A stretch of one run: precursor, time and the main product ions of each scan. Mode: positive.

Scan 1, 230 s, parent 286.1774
mass Relative
144.044 12
158.057 14
159.068 100
160.073 21
162.055 17
172.076 30
173.082 16
174.058 13
175.060 50
183.067 16
184.076 43
185.083 12
186.081 13
188.066 16
198.091 61
199.096 14
202.090 9
226.117 9
240.125 11
242.141 8
284.204 15
286.179 85

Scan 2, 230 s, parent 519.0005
mass Relative
144.052 5
159.066 14
160.073 6
173.085 5
200.021 4
237.195 5
244.166 11
245.093 5
258.148 5
260.165 100
261.173 25
272.198 5
273.209 7
305.196 5
307.024 5
380.138 4
449.249 5
502.798 6

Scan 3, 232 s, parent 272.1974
mass Relative
130.070 1
159.067 38
160.068 8
168.072 1
172.077 14
173.077 6
175.064 7
183.064 3
184.074 31
185.080 23
186.088 8
198.085 3
199.094 4
200.067 2
202.091 2
270.185 46
272.201 100

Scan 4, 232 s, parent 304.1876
mass Relative
92.046 8
130.065 16
132.079 9
158.055 12
159.071 12
160.073 10
174.057 11
175.060 17
176.071 9
183.070 9
188.063 18
198.085 26
200.067 9
203.089 9
212.111 9
216.146 9
230.944 9
240.139 12
286.181 100
287.189 14
302.182 10
304.191 15

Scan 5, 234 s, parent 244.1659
mass Relative
105.035 7
117.054 9
131.063 5
146.067 11
154.066 9
158.063 11
159.068 78
160.070 6
168.082 6
172.077 16
173.085 9
175.065 7
186.055 30
187.059 9
188.070 15
197.129 7
215.098 7
227.096 7
227.932 7
242.159 5
244.169 100

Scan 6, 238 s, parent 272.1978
mass Relative
130.065 2
146.058 3
158.060 2
159.067 53
160.069 6
168.077 7
170.060 2
172.074 20
173.082 5
175.064 2
184.075 34
185.083 12
186.088 9
188.072 2
198.085 2
199.095 4
270.186 50
272.201 100

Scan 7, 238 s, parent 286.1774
mass Relative
130.064 15
146.056 21
158.061 23
159.067 100
160.071 13
162.054 25
172.077 38
175.062 59
176.066 12
183.063 29
184.073 35
185.086 27
186.089 33
187.054 11
188.069 24
198.093 55
199.092 13
212.109 22
227.124 12
240.130 12
270.176 14
284.192 15

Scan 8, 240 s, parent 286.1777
mass Relative
146.061 7
158.063 6
159.068 44
160.077 11
162.053 30
172.073 12
174.050 11
175.063 33
176.066 7
183.068 12
184.075 33
185.083 8
186.063 18
188.070 17
198.092 39
200.084 8
202.091 5
212.105 5
213.109 5
240.148 7
254.149 7
286.181 100

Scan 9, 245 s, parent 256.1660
mass Relative
146.058 31
147.077 11
158.055 7
159.070 27
168.074 9
169.092 7
172.072 13
175.065 22
182.932 10
183.057 8
184.079 28
185.081 16
186.054 100
188.069 36
198.095 25
200.064 23
201.079 15
202.082 10
215.107 7
219.042 7
250.956 9
256.168 52

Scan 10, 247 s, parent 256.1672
mass Relative
118.066 10
130.065 11
146.058 33
147.066 17
159.068 58
160.070 15
172.075 27
173.080 18
174.056 9
175.059 100
184.076 15
185.081 25
186.062 66
188.076 16
190.087 9
198.914 9
200.066 9
201.077 11
202.073 13
210.070 9
246.212 10
256.168 27

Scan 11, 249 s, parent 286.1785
mass Relative
144.044 5
146.056 9
158.058 8
159.066 52
160.075 9
162.053 23
172.075 28
175.062 23
176.070 8
183.067 13
184.076 48
185.083 22
186.086 14
188.070 7
198.091 60
199.096 13
200.081 6
212.107 15
226.123 8
254.158 5
284.201 5
286.179 100

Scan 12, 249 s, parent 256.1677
mass Relative
145.056 11
146.059 11
147.064 18
159.068 60
162.055 6
168.082 21
170.063 10
172.075 41
174.088 6
175.063 100
176.071 10
184.074 81
185.080 25
186.055 79
187.094 7
188.070 24
189.078 7
190.087 7
198.088 9
200.093 12
201.086 6
256.172 93

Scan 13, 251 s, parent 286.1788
mass Relative
146.058 10
158.059 15
159.068 53
160.073 9
162.054 18
172.076 18
173.083 5
174.055 9
175.062 25
183.069 17
184.075 42
185.081 15
186.082 8
188.072 8
198.091 55
199.095 14
200.074 6
212.108 9
226.120 7
240.137 7
284.202 5
286.180 100

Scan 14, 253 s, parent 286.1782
mass Relative
130.065 6
146.062 14
158.060 17
159.067 85
160.076 13
162.054 21
170.061 7
172.075 32
174.056 7
175.061 32
176.068 7
183.068 11
184.075 47
185.081 14
186.078 6
198.091 64
199.092 11
212.107 13
240.140 8
270.186 8
284.196 6
286.180 100

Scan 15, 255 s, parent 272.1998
mass Relative
130.066 1
159.068 43
160.072 6
168.079 4
172.076 22
173.081 5
175.062 3
184.076 33
185.082 14
186.089 6
198.092 2
270.187 44
272.203 100

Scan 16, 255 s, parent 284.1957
mass Relative
146.058 11
158.057 24
159.067 69
160.077 15
162.056 30
172.076 20
173.081 8
174.058 14
175.061 45
176.071 12
183.067 21
184.075 69
185.079 17
186.060 40
188.071 8
197.082 10
198.091 100
199.097 11
202.090 8
212.107 10
226.123 12
240.138 23

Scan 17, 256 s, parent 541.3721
mass Relative
174.085 4
228.086 4
260.168 3
264.048 3
269.985 3
270.185 100
271.187 25
272.201 89
273.202 7
312.962 5
314.215 5
342.813 4
395.477 3
404.490 3

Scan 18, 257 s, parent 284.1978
mass Relative
132.042 12
146.061 27
156.076 9
158.060 50
159.068 77
160.073 20
162.056 26
168.077 11
172.076 46
174.056 27
175.063 30
176.068 13
183.068 35
184.076 89
185.081 27
186.056 32
188.069 16
198.090 100
199.096 15
212.106 23
240.136 17
268.166 14

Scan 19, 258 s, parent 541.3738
mass Relative
130.997 5
159.035 3
185.086 4
254.147 3
258.136 4
270.187 100
271.186 13
272.101 4
272.202 93
273.203 16
277.048 5
286.184 9
341.010 3
425.025 5
431.171 3
480.512 3

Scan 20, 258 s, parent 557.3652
mass Relative
159.063 4
186.093 4
202.086 5
241.069 4
267.946 3
270.184 100
271.184 11
272.202 61
273.208 7
274.212 3
284.226 5
286.179 39
288.193 72
288.740 3
289.194 16
296.200 4
311.183 3
349.085 4
351.041 4
381.122 5
400.207 4
437.174 3

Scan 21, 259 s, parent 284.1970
mass Relative
146.058 13
156.079 9
158.058 13
159.067 65
160.074 11
162.054 21
171.068 8
172.076 26
174.057 14
175.064 20
176.072 10
183.068 31
184.076 60
185.084 23
186.060 24
188.070 11
198.091 100
199.096 11
212.108 14
226.128 11
240.137 15
284.201 19

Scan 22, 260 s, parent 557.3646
mass Relative
172.081 6
181.856 4
212.102 5
226.120 9
237.068 5
270.186 100
271.190 20
272.201 84
273.204 4
284.201 15
286.178 80
287.184 19
288.195 48
289.079 4
289.185 4
296.188 4
327.101 4
375.406 5
386.666 4
402.122 3
431.925 5

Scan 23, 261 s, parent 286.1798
mass Relative
146.059 4
156.078 3
158.059 10
159.068 33
160.073 7
162.055 15
172.075 13
174.055 5
175.062 11
176.068 4
183.068 12
184.075 34
185.081 9
186.079 6
188.072 4
198.091 46
199.095 8
200.099 3
212.107 8
226.122 6
240.138 7
286.182 100

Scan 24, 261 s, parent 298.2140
mass Relative
105.029 4
128.045 4
158.055 8
159.066 47
160.073 14
172.076 38
173.077 11
176.897 4
184.070 4
185.085 7
186.090 5
198.086 17
200.098 4
203.999 4
210.083 5
211.093 4
213.122 5
224.109 8
242.149 4
245.863 4
296.194 9
298.217 100

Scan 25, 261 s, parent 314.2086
mass Relative
126.011 8
146.056 7
159.066 27
161.075 11
162.064 13
172.074 34
175.061 18
184.073 56
188.068 14
196.084 11
198.090 17
209.083 9
211.106 11
212.117 8
213.074 8
216.093 10
224.101 8
227.028 15
245.114 12
263.122 10
285.115 10
314.209 100

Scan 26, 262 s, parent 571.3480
mass Relative
162.055 5
202.087 3
272.199 5
284.197 4
286.182 100
287.187 10
288.194 14
289.202 6
298.224 6
299.226 4
300.206 3
341.811 5
450.832 3

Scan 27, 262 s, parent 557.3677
mass Relative
109.098 5
174.059 6
185.087 11
198.088 6
219.061 6
260.867 7
270.185 100
271.192 19
272.203 74
273.209 16
285.206 5
286.180 92
287.179 16
288.197 49
289.196 10
296.989 7
299.179 5
314.215 7
333.076 5
341.069 7
370.445 5
489.072 8

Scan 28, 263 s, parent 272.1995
mass Relative
159.068 48
160.072 7
168.080 3
172.075 22
173.081 6
175.064 5
184.076 25
185.082 15
186.089 6
198.092 2
270.186 37
272.202 100

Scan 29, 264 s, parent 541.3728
mass Relative
270.186 100
271.190 11
272.202 50
273.205 9
274.197 3
339.975 3

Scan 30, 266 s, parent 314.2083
mass Relative
96.089 20
158.056 30
159.064 81
160.077 67
162.063 28
172.075 100
175.057 34
176.069 26
183.062 36
184.077 55
185.083 30
188.072 79
196.073 45
198.094 36
199.098 22
212.103 32
214.129 22
215.136 22
216.108 43
226.127 24
296.201 36
312.190 50

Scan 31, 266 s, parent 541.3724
mass Relative
270.187 100
271.190 19
272.201 48
273.203 5

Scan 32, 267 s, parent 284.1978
mass Relative
118.063 8
131.070 9
146.059 21
147.071 21
158.058 14
159.070 71
160.069 9
162.047 10
172.078 30
173.082 16
174.056 20
175.064 100
176.063 9
184.076 18
185.086 22
186.057 67
188.070 55
198.091 42
199.096 26
202.095 13
240.140 8
284.202 72

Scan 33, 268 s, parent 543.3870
mass Relative
270.187 14
271.190 4
272.202 100
273.205 12

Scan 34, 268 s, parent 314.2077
mass Relative
144.050 9
158.057 21
159.065 55
160.076 20
162.047 9
172.073 37
174.057 9
175.060 33
176.069 15
183.075 10
184.075 35
185.084 10
188.074 13
198.090 11
210.096 9
212.105 14
216.102 15
230.118 9
245.112 8
296.198 15
312.189 10
314.210 100

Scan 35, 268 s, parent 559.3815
mass Relative
270.183 19
272.202 100
273.204 19
288.195 82
289.202 19
290.208 5
298.212 4
356.881 3

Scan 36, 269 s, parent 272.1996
mass Relative
147.069 1
158.058 1
159.068 29
160.072 6
162.055 1
168.080 2
172.075 15
173.077 4
175.063 6
184.075 18
185.082 9
186.085 5
188.071 3
198.092 2
270.187 27
272.201 100

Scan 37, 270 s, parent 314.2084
mass Relative
132.048 5
158.060 17
159.069 78
160.071 14
162.055 12
170.055 6
172.077 45
173.077 7
175.064 20
183.066 10
184.073 37
185.091 8
186.093 6
196.075 14
198.093 15
202.087 7
212.103 7
214.127 6
216.102 15
296.204 12
312.191 8
314.212 100

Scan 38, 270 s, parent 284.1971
mass Relative
130.058 6
146.061 19
147.067 10
159.066 89
160.073 9
162.058 12
172.077 25
174.057 9
175.063 100
176.066 11
183.065 9
184.076 34
185.088 9
186.057 71
188.068 20
189.081 8
198.088 23
199.064 10
201.081 8
202.085 8
210.080 7
284.199 92

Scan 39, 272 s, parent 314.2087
mass Relative
130.065 4
158.058 11
159.067 62
160.072 15
162.055 13
172.074 42
173.085 6
175.060 19
176.071 9
183.071 5
184.077 19
186.085 8
188.070 10
196.074 12
198.089 8
199.102 5
202.087 5
210.089 4
213.112 4
216.100 14
296.200 7
314.211 100

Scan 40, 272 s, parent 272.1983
mass Relative
130.068 2
146.061 1
147.069 2
158.056 2
159.068 40
160.071 5
161.075 1
168.080 3
172.078 14
173.080 6
175.063 6
176.067 1
184.076 19
185.082 13
186.080 8
188.067 2
214.114 1
270.186 35
272.202 100

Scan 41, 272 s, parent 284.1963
mass Relative
146.058 16
147.065 21
156.082 6
158.057 9
159.069 50
160.073 13
172.072 22
174.054 12
175.060 49
184.076 42
185.085 29
186.055 100
188.073 25
189.079 5
198.090 22
199.095 13
200.066 26
201.078 7
202.105 7
205.888 7
268.176 5
284.200 93

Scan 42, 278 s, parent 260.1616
mass Relative
118.063 3
119.062 2
133.052 3
146.056 5
146.912 2
147.068 12
159.071 3
161.042 2
162.063 3
162.941 2
175.063 47
176.068 5
177.079 3
187.055 4
188.068 8
189.070 4
190.114 2
198.097 2
201.069 2
202.082 3
258.146 4
260.164 100

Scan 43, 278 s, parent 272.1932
mass Relative
133.048 8
146.062 16
147.067 20
158.064 8
159.069 100
160.074 14
168.085 15
169.084 8
172.075 20
173.077 21
175.063 36
176.067 7
183.062 14
184.074 43
185.079 34
186.058 42
187.083 8
188.071 26
199.094 8
200.062 12
214.118 8
270.189 56

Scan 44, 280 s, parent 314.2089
mass Relative
146.060 8
158.060 14
159.068 55
160.070 15
162.053 15
172.075 39
173.082 9
175.060 31
176.067 11
183.069 12
184.075 49
185.080 18
188.066 21
196.075 12
198.090 11
200.104 8
202.085 7
212.105 11
216.103 7
296.200 10
312.199 7
314.211 100

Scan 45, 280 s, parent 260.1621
mass Relative
93.058 4
110.079 3
146.058 6
147.069 12
158.055 3
159.043 3
162.047 3
174.059 4
175.062 96
176.064 12
185.910 3
186.058 6
188.066 14
204.090 3
214.117 3
258.149 9
260.165 100

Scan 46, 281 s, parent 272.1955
mass Relative
146.062 19
147.066 13
159.062 24
160.065 6
168.079 8
172.078 7
175.066 21
183.070 6
184.078 9
185.082 27
186.087 12
188.070 11
209.968 5
213.139 4
214.117 5
223.032 7
270.190 32
272.196 100

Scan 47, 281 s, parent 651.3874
mass Relative
79.050 4
85.036 6
111.047 7
111.118 5
135.115 16
153.128 100
154.126 4
161.966 5
165.047 5
171.062 5
171.137 87
172.136 13
189.144 5
201.072 10
257.100 7
275.109 5
276.114 5
280.036 5
291.000 5
293.125 14
297.143 4
399.467 5

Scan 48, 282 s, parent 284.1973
mass Relative
146.058 16
147.068 8
159.068 7
172.075 7
173.083 3
174.053 17
175.062 64
176.072 3
184.077 10
185.079 7
186.054 100
187.061 7
188.069 14
189.076 5
198.091 5
200.068 13
201.083 6
202.088 12
284.199 19

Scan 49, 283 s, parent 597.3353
mass Relative
153.134 7
159.065 11
177.015 6
184.081 8
196.986 8
225.083 8
246.053 9
258.095 9
284.202 18
286.216 15
287.104 8
296.202 9
298.210 13
299.103 9
312.230 7
314.210 100
315.213 40
328.651 9
329.121 8
334.264 9
537.228 7
581.373 7

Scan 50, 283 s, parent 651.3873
mass Relative
85.027 4
107.083 4
111.114 9
129.056 5
135.116 16
137.055 4
153.053 12
153.128 83
154.125 10
171.063 11
171.138 100
172.137 8
189.146 18
190.141 4
239.085 5
257.110 7
260.168 8
275.109 9
289.030 4
293.125 11
344.007 4
550.103 5

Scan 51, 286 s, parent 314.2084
mass Relative
146.060 14
147.064 3
158.062 4
159.068 34
160.070 10
162.053 7
172.074 19
173.080 5
174.055 9
175.062 24
176.065 11
184.074 10
185.081 5
186.084 3
188.069 12
189.073 4
196.075 5
198.090 14
199.095 4
216.102 7
312.233 24
314.210 100

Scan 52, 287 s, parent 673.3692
mass Relative
83.032 9
101.056 10
131.004 8
169.042 17
175.045 9
211.131 30
219.023 8
263.044 15
315.104 72
316.116 13
317.114 14
333.117 10
350.074 9
354.165 9
381.263 100
382.277 20
503.252 30
504.266 11
527.320 47
528.313 11
568.990 8
673.376 99

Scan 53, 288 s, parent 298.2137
mass Relative
145.048 2
146.058 2
159.067 39
160.074 9
170.055 2
172.075 30
173.081 7
174.054 5
183.066 2
184.074 32
185.079 25
186.090 13
187.101 5
188.067 4
196.077 3
198.090 7
200.106 2
210.093 3
211.099 4
212.108 4
296.201 13
298.215 100

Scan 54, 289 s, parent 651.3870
mass Relative
69.069 5
85.030 4
93.070 6
97.063 7
101.056 4
107.083 4
113.072 5
135.114 30
153.053 4
153.126 100
154.132 15
171.066 4
171.138 83
172.142 8
189.147 9
193.087 5
221.087 5
239.093 21
275.110 8
293.119 7
294.130 5
341.265 5

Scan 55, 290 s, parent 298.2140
mass Relative
156.075 1
158.059 2
159.068 46
160.076 3
168.082 8
172.076 17
173.080 5
184.076 28
185.084 15
186.090 7
189.079 2
198.091 3
200.067 2
210.091 2
211.096 3
296.201 7
298.218 100

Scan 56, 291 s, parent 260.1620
mass Relative
133.048 4
146.060 5
147.066 9
148.066 2
159.064 3
175.062 51
186.054 13
187.060 2
188.068 6
189.082 3
200.076 2
204.008 2
241.119 3
258.153 2
260.164 100

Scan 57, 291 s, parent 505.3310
mass Relative
69.067 5
83.084 8
84.081 5
93.070 5
95.084 16
97.063 7
109.098 6
111.057 5
111.118 14
125.090 7
135.116 26
153.128 100
154.132 11
163.153 7
171.136 39
172.137 8
334.964 4
362.369 6
365.860 5
441.771 7
457.271 5
460.165 5

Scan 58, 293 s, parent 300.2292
mass Relative
159.067 36
160.072 3
168.083 3
172.076 15
173.079 3
184.075 28
185.082 12
186.089 5
198.090 2
298.218 66
300.233 100

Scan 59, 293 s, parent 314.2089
mass Relative
146.059 6
147.064 4
156.074 3
158.058 5
159.066 27
160.071 3
162.058 10
172.074 13
174.057 7
175.061 40
176.071 3
184.073 15
185.080 6
188.072 17
198.090 14
199.095 4
200.100 3
212.105 4
296.201 6
298.213 5
312.227 9
314.212 100

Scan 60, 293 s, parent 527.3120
mass Relative
121.102 10
134.996 11
153.126 9
174.051 10
175.146 8
183.122 8
203.017 9
211.132 27
221.028 9
229.137 11
247.104 11
260.168 8
263.116 17
264.048 8
281.126 10
300.239 11
357.193 99
381.262 58
400.232 12
409.191 10
423.279 9
527.319 100

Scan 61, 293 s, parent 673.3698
mass Relative
129.049 9
166.993 9
169.042 14
201.006 9
203.097 13
211.133 24
263.063 10
296.166 9
313.128 16
315.104 100
316.117 33
333.122 16
335.232 10
381.255 86
382.262 24
467.495 9
479.492 14
503.247 49
527.316 29
528.319 18
537.237 9
668.859 13

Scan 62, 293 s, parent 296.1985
mass Relative
78.044 3
130.065 4
158.055 5
159.069 30
159.864 3
160.077 4
168.079 8
169.092 5
172.076 30
173.077 5
175.062 4
184.076 100
185.081 34
186.089 18
198.091 13
200.106 4

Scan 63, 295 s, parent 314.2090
mass Relative
146.059 10
158.059 10
159.069 37
160.075 5
162.051 13
172.073 16
174.054 7
175.062 40
176.068 5
183.073 4
184.075 16
185.082 5
186.088 12
188.072 22
189.079 6
198.094 13
202.087 6
212.103 4
226.120 5
298.208 9
312.230 22
314.212 100

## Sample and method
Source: Pseudomonas aeruginosa
Mass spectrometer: microTOF LC
Preparation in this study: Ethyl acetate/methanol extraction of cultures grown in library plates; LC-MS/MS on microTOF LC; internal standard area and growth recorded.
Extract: ethyl acetate/methanol
Strain: PA14
Genotype: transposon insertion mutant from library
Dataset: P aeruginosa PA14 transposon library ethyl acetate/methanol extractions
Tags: proteomics
